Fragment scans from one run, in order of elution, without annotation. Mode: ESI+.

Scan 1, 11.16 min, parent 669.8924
medium, 5 to 20%: 667.4979; 667.3953; 667.0017; 566.8840; 401.9612; 323.2287; 314.3053; 311.2882; 283.2626; 235.1284 | strong, 20 to 50%: 668.1067; 508.5482; 498.9048; 430.9180; 264.2735 | very strong, over 50%: 362.9320; 226.9521; 158.9631

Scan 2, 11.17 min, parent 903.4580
medium, 5 to 20%: 901.5679; 838.8419; 702.8612; 606.2657; 566.8940; 559.2354; 524.8270; 480.5562; 293.9662; 158.9652 | strong, 20 to 50%: 634.8742; 623.2972; 591.2761; 498.9048; 430.9145; 362.9323; 294.9442 | very strong, over 50%: 226.9534

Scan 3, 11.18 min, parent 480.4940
medium, 5 to 20%: 478.2319; 477.5200; 433.9518; 402.8548; 392.9959; 376.7907; 370.2050; 340.9790; 333.7402; 324.7938; 257.2742; 256.2658; 242.2804; 240.1694; 226.9565; 163.0813 | strong, 20 to 50%: 442.2995 | very strong, over 50%: 441.2994

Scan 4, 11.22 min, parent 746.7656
medium, 5 to 20%: 744.8172; 743.6841; 711.3931; 693.3513; 659.3881; 648.5765; 556.8420; 430.9165; 430.8189; 400.9477; 362.9210; 287.2002; 226.9543; 200.9794; 200.9511; 162.8604 | strong, 20 to 50%: 710.3807 | very strong, over 50%: 709.3777

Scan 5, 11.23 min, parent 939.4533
medium, 5 to 20%: 770.8518; 702.8539; 661.2629; 634.8835; 586.2525; 585.2515; 430.9189; 158.9676 | strong, 20 to 50%: 630.2369; 611.2372; 570.2225; 524.6060; 514.2404; 362.9277 | very strong, over 50%: 629.2377; 523.5998; 522.6000; 226.9529

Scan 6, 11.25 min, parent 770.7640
medium, 5 to 20%: 767.7402; 702.8594; 670.2929; 635.8813; 601.2579; 586.7964; 567.8953; 557.7618; 500.9172; 431.9119; 360.3177 | strong, 20 to 50%: 634.8763; 566.8854; 158.9655 | very strong, over 50%: 498.9035; 430.9172; 362.9293; 226.9521

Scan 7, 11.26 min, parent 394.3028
strong, 20 to 50%: 355.0175; 350.2219; 324.2663; 323.2607; 308.2395; 259.0117; 255.7895; 229.9223; 226.9493; 183.0311; 75.0757 | very strong, over 50%: 322.2549; 158.9631; 134.0959

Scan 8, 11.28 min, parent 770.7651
medium, 5 to 20%: 768.6573; 724.0122; 702.8674; 635.8781; 634.8875; 601.2932; 571.7548; 514.2527; 481.0412; 473.0763; 430.5255; 383.0606 | strong, 20 to 50%: 566.8903; 498.9014; 430.9146; 362.9254; 158.9653 | very strong, over 50%: 226.9527

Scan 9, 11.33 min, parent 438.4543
very strong, over 50%: 436.4426; 422.4596; 404.8503; 372.1602; 371.1601; 357.7642; 355.1641; 344.1320; 315.1574; 270.9738; 242.2868; 235.8729; 214.2547; 185.8858; 184.8912; 149.0573

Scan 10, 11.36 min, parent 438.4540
very strong, over 50%: 436.2930; 436.2057; 427.1489; 383.1067; 352.8642; 321.8799; 301.1706; 285.8451; 226.9500; 214.2535; 186.8913; 184.8950

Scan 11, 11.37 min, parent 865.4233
medium, 5 to 20%: 817.5822; 728.8003; 592.8163; 587.2170; 566.8839; 565.2852; 547.2698; 525.4456; 519.2476; 453.3830; 443.3046; 430.9174; 320.8719; 252.8849 | strong, 20 to 50%: 592.2672; 226.9526 | very strong, over 50%: 593.2763; 533.2556

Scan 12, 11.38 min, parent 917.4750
medium, 5 to 20%: 886.5540; 799.5485; 581.2680; 566.2463; 547.2336 | strong, 20 to 50%: 885.5541; 640.2832; 608.2580; 606.2467; 565.2453; 553.2789; 552.2728; 521.2566; 503.2430 | very strong, over 50%: 639.2810; 607.2537; 580.2647; 579.2589

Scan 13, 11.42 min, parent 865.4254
medium, 5 to 20%: 861.5662; 781.0163; 660.8109; 593.5121; 589.2621; 534.2621; 519.2238; 510.2846; 454.8586; 388.8469; 320.8643; 158.9585 | strong, 20 to 50%: 587.2278; 533.2542; 430.9192; 226.9518 | very strong, over 50%: 593.2780; 592.2708

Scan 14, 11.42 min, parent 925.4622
medium, 5 to 20%: 922.5717; 921.9972; 683.2634; 583.3196; 539.2396; 504.3130; 498.9232; 430.9191; 192.0750 | strong, 20 to 50%: 923.0108; 646.2691; 645.2701; 614.2391; 613.2444; 538.2287; 226.9520 | very strong, over 50%: 923.5628; 537.2258

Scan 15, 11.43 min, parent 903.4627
medium, 5 to 20%: 865.4973; 838.8424; 622.2689; 607.2634; 606.2838; 592.2655; 575.2562; 498.8954 | strong, 20 to 50%: 901.5768; 702.8636; 634.8740; 623.2902; 576.2695; 520.2534; 430.9172; 362.9254; 158.9633 | very strong, over 50%: 226.9522

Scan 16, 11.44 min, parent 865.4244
medium, 5 to 20%: 822.7119; 660.8336; 660.7824; 594.3177; 593.1779; 588.2367; 430.9200; 382.2693; 321.8698; 320.8576; 294.9488; 227.9525 | strong, 20 to 50%: 587.2260; 566.8915; 226.9510 | very strong, over 50%: 593.2792; 592.2671; 533.2569

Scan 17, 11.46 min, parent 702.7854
weak, up to 5%: 699.5042; 634.8728; 567.0463; 352.7068 | medium, 5 to 20%: 700.4694; 699.9774; 699.7385; 698.9864; 669.4473; 569.3803; 294.9389; 158.9656 | strong, 20 to 50%: 566.8914; 498.9001; 431.9186; 362.9281 | very strong, over 50%: 430.9158; 226.9516

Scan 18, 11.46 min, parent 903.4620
medium, 5 to 20%: 901.5706; 770.8489; 661.2802; 622.2888; 606.2878; 591.2540; 575.2833; 531.2426; 520.2495; 460.2234; 294.9385 | strong, 20 to 50%: 702.8580; 634.8741; 498.9012; 430.9114; 362.9283; 158.9638 | very strong, over 50%: 226.9517

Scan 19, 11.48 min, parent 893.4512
medium, 5 to 20%: 615.2623; 612.5104; 570.2830; 541.2427; 538.2327; 498.3673; 482.7874; 480.5812; 432.7447; 430.9165; 415.3053; 388.8558; 362.9195; 174.1627; 158.9619 | strong, 20 to 50%: 540.2417; 226.9508 | very strong, over 50%: 539.2413

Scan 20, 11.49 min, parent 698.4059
medium, 5 to 20%: 649.9586; 634.8810; 628.9647; 564.7588; 563.3311; 498.9054; 444.8780; 379.9335; 362.9294; 320.8624; 270.9832; 218.9196; 216.9196; 158.9633; 90.9763 | strong, 20 to 50%: 566.8896; 430.9118 | very strong, over 50%: 226.9523

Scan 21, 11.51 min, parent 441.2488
medium, 5 to 20%: 439.2870; 439.2045; 438.7889; 399.2662; 376.4344; 371.1551; 368.2535; 339.9792; 313.2637; 306.8986; 262.8731; 226.9617; 218.8049; 186.2196 | very strong, over 50%: 439.5068; 438.5032

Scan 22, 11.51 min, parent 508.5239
strong, 20 to 50%: 471.7946; 443.3137; 443.1964; 442.3115; 438.9950; 428.9645; 409.1587; 353.0695; 328.9387; 307.8828; 284.8462; 284.2888; 234.8680 | very strong, over 50%: 506.5258; 506.4825; 441.2945; 270.3192; 226.9467

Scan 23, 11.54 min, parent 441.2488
medium, 5 to 20%: 439.3818; 415.3022; 408.9742; 397.4116; 396.7611; 371.1590; 369.8448; 336.9294; 272.9764; 218.9230; 216.9220; 191.1853; 186.2308; 109.0405 | very strong, over 50%: 439.5065; 438.5009

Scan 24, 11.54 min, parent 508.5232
strong, 20 to 50%: 506.5548; 506.4886; 475.3039; 448.0502; 447.7679; 316.9814; 306.8886; 271.3346; 269.3023; 243.2919; 236.2737; 161.0667 | very strong, over 50%: 442.2975; 441.2964; 284.3295; 256.2630; 238.2605; 158.9768

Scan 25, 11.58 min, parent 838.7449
medium, 5 to 20%: 704.8604; 703.8716; 568.8936; 565.2472; 530.8428; 503.2480; 431.9224; 294.9421; 227.9587; 158.9630 | strong, 20 to 50%: 770.8539; 634.8749; 498.9005; 362.9284 | very strong, over 50%: 702.8636; 566.8887; 430.9145; 226.9524

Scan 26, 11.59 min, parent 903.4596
medium, 5 to 20%: 901.5820; 838.8483; 770.8475; 702.8530; 634.8800; 624.2844; 623.2834; 588.2302; 566.8918; 564.2563; 563.2713; 559.2269; 537.2550; 498.9018; 492.2455; 430.9119 | strong, 20 to 50%: 362.9246 | very strong, over 50%: 226.9517

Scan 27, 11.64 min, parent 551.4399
strong, 20 to 50%: 549.6241; 548.8498; 534.5673; 492.5534; 427.2419; 362.9054; 346.2721; 310.3106; 306.1338; 302.2049; 299.3644; 282.3320; 226.9551; 200.2423 | very strong, over 50%: 548.4302; 441.2990; 371.3032; 340.3474

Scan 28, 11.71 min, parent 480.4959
medium, 5 to 20%: 478.5466; 477.3255; 441.3551; 372.3409; 342.9848; 256.2675; 243.9442; 242.2931; 235.1277; 226.9561; 201.1342; 198.2371; 184.8884 | strong, 20 to 50%: 478.3372 | very strong, over 50%: 442.2988; 441.2988

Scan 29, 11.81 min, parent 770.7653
medium, 5 to 20%: 768.5429; 703.8538; 674.6935; 635.8900; 634.8740; 567.8941; 523.5929; 499.9021; 431.9191; 426.3496; 363.9241 | strong, 20 to 50%: 702.8722; 362.9276; 158.9641 | very strong, over 50%: 566.8865; 498.9015; 430.9149; 226.9527

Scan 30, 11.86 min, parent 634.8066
medium, 5 to 20%: 633.1252; 631.4417; 599.3610; 589.3008; 483.5358; 432.9170; 363.9331; 294.9479; 282.3255; 227.9532; 176.9875; 162.9971; 120.9600 | strong, 20 to 50%: 498.8958 | very strong, over 50%: 430.9172; 362.9280; 226.9527; 158.9659

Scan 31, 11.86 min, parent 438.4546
very strong, over 50%: 373.0320; 371.1703; 354.9157; 301.1789; 258.2527; 241.9551; 231.9699; 200.0035

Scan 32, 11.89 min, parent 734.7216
medium, 5 to 20%: 702.8700; 698.4898; 598.9085; 508.9648; 498.9124; 494.5614; 478.3425; 440.1938; 430.9190; 362.9262; 357.1476; 294.9411; 227.9590; 220.9275; 142.8251; 90.9790 | strong, 20 to 50%: 158.9645 | very strong, over 50%: 226.9525

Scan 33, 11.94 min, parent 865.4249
medium, 5 to 20%: 728.8016; 702.8629; 605.2329; 566.8903; 533.2528; 499.2592; 498.8957; 362.9231; 320.8686; 294.9380; 218.9223; 158.9687 | strong, 20 to 50%: 592.2652; 588.2287; 430.9154; 226.9517 | very strong, over 50%: 593.2736; 587.2242

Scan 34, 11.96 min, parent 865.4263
medium, 5 to 20%: 729.8028; 719.9544; 702.8721; 594.2765; 593.8066; 589.2384; 362.9298; 159.9640 | strong, 20 to 50%: 634.8835; 588.2255; 566.8964; 533.2573; 498.9007; 430.9100 | very strong, over 50%: 593.2752; 592.2650; 587.2222; 226.9508

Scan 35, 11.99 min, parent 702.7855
weak, up to 5%: 432.9156 | medium, 5 to 20%: 634.8774; 566.8897; 431.9166; 294.9424; 158.9649 | strong, 20 to 50%: 498.9016; 362.9286; 226.9524 | very strong, over 50%: 430.9137

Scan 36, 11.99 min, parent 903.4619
medium, 5 to 20%: 901.5847; 662.3082; 661.2957; 660.2905; 587.2219; 576.2672; 531.2324; 515.2381; 498.8964; 430.9156; 363.9396; 294.9399; 158.9637 | strong, 20 to 50%: 702.8633; 575.2609; 520.2431; 362.9267 | very strong, over 50%: 226.9527

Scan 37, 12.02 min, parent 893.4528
medium, 5 to 20%: 616.2516; 615.2595; 611.2772; 583.3093; 571.2499; 561.1409; 541.2440; 538.2191; 497.2390; 471.2624; 431.9002; 382.1830; 369.8897; 362.9259; 354.7992; 226.9512 | strong, 20 to 50%: 540.2471 | very strong, over 50%: 539.2411

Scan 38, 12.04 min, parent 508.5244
strong, 20 to 50%: 506.5649; 506.3167; 504.4919; 464.5152; 454.4931; 439.8838; 354.3648; 349.3244; 294.9316; 256.2989; 256.2675; 240.2707; 158.0718; 132.0666 | very strong, over 50%: 506.5277; 505.5102; 441.2978; 318.8051

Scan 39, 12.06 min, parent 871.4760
weak, up to 5%: 566.8931 | medium, 5 to 20%: 595.2847; 534.2590; 430.9152; 362.9279; 226.9518 | strong, 20 to 50%: 594.2794; 592.2682; 533.2549 | very strong, over 50%: 593.2764

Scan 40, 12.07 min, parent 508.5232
strong, 20 to 50%: 495.8021; 464.5072; 453.7975; 308.3158; 305.1365; 284.2965; 277.8050; 254.2780; 158.9839 | very strong, over 50%: 506.4694; 488.2654; 474.2878; 441.2991; 276.9332; 271.3274; 256.2668; 238.9056; 226.9520

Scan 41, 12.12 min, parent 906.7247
medium, 5 to 20%: 903.7512; 865.5104; 703.8574; 661.3047; 606.2870; 521.2537; 519.2382; 430.9166 | strong, 20 to 50%: 904.5657; 903.5671; 770.8494; 702.8662; 566.9019; 539.2499; 520.2486; 362.9270 | very strong, over 50%: 634.8768; 226.9533

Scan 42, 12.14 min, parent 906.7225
medium, 5 to 20%: 770.8394; 704.8643; 702.8749; 662.2979; 631.2513; 606.2853; 587.2339; 575.2563; 547.2707; 494.5670; 492.2501; 158.9662 | strong, 20 to 50%: 903.5587; 634.8738; 566.8853; 498.9012; 362.9267 | very strong, over 50%: 226.9534

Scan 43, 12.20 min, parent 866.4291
weak, up to 5%: 588.2277; 534.2597; 158.9637 | medium, 5 to 20%: 594.2731; 587.2283; 566.8840; 565.2796 | strong, 20 to 50%: 533.2547; 226.9534 | very strong, over 50%: 593.2753; 592.2676

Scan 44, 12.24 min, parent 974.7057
medium, 5 to 20%: 974.7047; 906.8299; 840.8403; 770.8551; 702.8685; 701.1872; 641.1931; 639.1669; 634.8804; 566.8890; 498.9026; 494.5762; 441.2997; 336.9288 | strong, 20 to 50%: 838.8412; 430.9175 | very strong, over 50%: 362.9276; 226.9522

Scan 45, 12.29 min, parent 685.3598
very strong, over 50%: 362.9315; 226.9523

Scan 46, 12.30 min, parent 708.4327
medium, 5 to 20%: 706.4792; 706.1346; 705.1137; 665.4689; 643.4384; 607.3878; 552.3326; 440.2068; 430.9252; 146.1165 | strong, 20 to 50%: 664.4561; 608.3908; 551.3256; 496.2619; 439.2040; 226.9532 | very strong, over 50%: 663.4554; 495.2642

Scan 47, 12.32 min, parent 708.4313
weak, up to 5%: 383.1420 | medium, 5 to 20%: 705.4772; 705.1336; 665.4626; 608.3942; 607.3882; 552.3309; 497.2773; 496.2702; 439.2041; 430.9168; 226.9570 | strong, 20 to 50%: 664.4570; 551.3308; 495.2643 | very strong, over 50%: 663.4534

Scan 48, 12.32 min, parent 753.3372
medium, 5 to 20%: 749.4758; 712.3746; 711.3821; 710.3936; 687.4406; 683.4302; 670.9470; 556.8008; 498.8949; 430.9198; 346.8734; 345.0962; 226.9512; 158.9615; 144.0071 | strong, 20 to 50%: 709.3845 | very strong, over 50%: 686.4429; 685.4376

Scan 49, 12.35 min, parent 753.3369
medium, 5 to 20%: 751.6274; 711.3778; 709.3862; 705.6242; 703.4516; 687.4372; 523.4847; 498.9501; 414.7948; 401.1659; 311.9090; 226.9512; 156.9477; 154.0980; 146.1149 | strong, 20 to 50%: 710.3997; 686.4364 | very strong, over 50%: 685.4376

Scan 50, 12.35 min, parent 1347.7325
weak, up to 5%: 893.5779; 794.4692; 685.3154; 537.8322; 447.9023; 379.9223; 333.2816 | medium, 5 to 20%: 1113.7332; 905.7753; 687.4392; 566.8826; 499.9021; 453.0691; 430.9146; 362.9228; 226.9529 | strong, 20 to 50%: 686.4405 | very strong, over 50%: 685.4344

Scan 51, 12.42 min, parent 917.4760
strong, 20 to 50%: 885.5492; 799.5430; 645.2650; 640.2854; 581.2577; 580.2639; 578.2845; 563.2644; 553.2740; 552.2730; 503.2376; 494.5705; 491.2468 | very strong, over 50%: 639.2773; 607.2563; 579.2609; 565.2392; 226.9527

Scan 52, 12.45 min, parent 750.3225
medium, 5 to 20%: 747.8412; 746.8394; 686.4395; 624.9935; 583.7866; 498.8971; 447.9047; 430.9144; 406.9717; 362.9289; 345.1298; 335.2167; 270.9804 | strong, 20 to 50%: 711.3759; 710.3808; 685.4354 | very strong, over 50%: 709.3820; 226.9519

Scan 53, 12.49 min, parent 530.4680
weak, up to 5%: 394.8907; 353.2410; 343.9392; 226.8295; 217.1148; 197.1953 | medium, 5 to 20%: 528.5466; 513.5264; 498.9003; 420.8937; 362.9254; 269.9911; 227.9591; 135.0615; 63.0605 | strong, 20 to 50%: 430.9140; 158.9655 | very strong, over 50%: 226.9530

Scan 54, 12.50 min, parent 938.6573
medium, 5 to 20%: 934.8079; 770.8289; 736.8392; 687.5668; 634.8726; 566.8872; 522.5859; 498.9061; 476.2445; 431.7924; 430.9139; 272.2986; 218.9223 | strong, 20 to 50%: 523.6052; 362.9293; 277.1820; 158.9618 | very strong, over 50%: 226.9515

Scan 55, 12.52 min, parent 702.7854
medium, 5 to 20%: 634.8045; 569.3150; 499.8530; 432.8769; 431.8711; 294.9091; 158.9480 | strong, 20 to 50%: 566.8259; 498.8452; 362.8877 | very strong, over 50%: 430.8683; 226.9273

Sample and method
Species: Cyanobacteria
Mass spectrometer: maXis
Preparation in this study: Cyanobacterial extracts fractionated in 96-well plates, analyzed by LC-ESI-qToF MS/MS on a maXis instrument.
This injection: method: LC-ESI-qToF MS/MS, maXis
Data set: Cyanobacteria
MassIVE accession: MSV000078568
